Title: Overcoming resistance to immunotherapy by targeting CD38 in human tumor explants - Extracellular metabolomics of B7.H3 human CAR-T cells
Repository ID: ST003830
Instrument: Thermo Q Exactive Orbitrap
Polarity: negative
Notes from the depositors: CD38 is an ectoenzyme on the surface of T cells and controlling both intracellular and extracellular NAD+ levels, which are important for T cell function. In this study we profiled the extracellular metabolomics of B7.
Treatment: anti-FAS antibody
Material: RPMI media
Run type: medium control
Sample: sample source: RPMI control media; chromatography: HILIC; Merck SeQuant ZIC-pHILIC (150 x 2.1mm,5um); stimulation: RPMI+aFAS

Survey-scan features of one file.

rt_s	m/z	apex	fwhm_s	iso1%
133	100.985	1.0e6	16	-
133	171.067	9.2e5	5	-
133	121.052	8.2e5	5	-
133	148.051	8.0e5	5	-
133	131.036	7.4e5	14	-
133	133.052	4.7e5	6	-
133	236.092	4.4e5	10	-
133	151.984	4.3e5	7	-
133	134.036	4.2e5	10	-
133	118.041	3.9e5	7	-
133	136.051	3.7e5	6	-
133	162.067	3.7e5	7	-
133	147.067	3.5e5	9	-
133	202.108	3.1e5	29	-
133	202.073	3.1e5	3	-
133	462.285	2.7e5	7	-
133	146.072	2.4e5	8	-
133	317.114	2.4e5	7	-
133	108.020	2.4e5	3	-
133	190.145	2.3e5	6	-
133	214.073	2.2e5	3	-
133	189.078	2.1e5	9	-
133	160.051	2.1e5	7	-
134	149.061	5.3e5	24	-
134	184.098	2.8e5	29	-
134	467.655	2.1e5	5	-
135	474.077	2.6e5	8	-
138	226.018	2.1e6	8	10
138	207.012	6.5e5	14	15
138	326.988	3.6e5	9	-
139	138.056	4.6e5	15	-
139	130.059	2.4e5	19	-
141	151.051	2.5e5	26	-
142	144.045	9.2e5	10	7
142	152.035	3.4e5	18	-
143	213.964	9.2e5	12	10
143	123.045	4.8e5	11	-
143	237.051	4.7e5	21	12
143	145.014	4.6e5	12	-
143	165.067	3.9e5	28	-
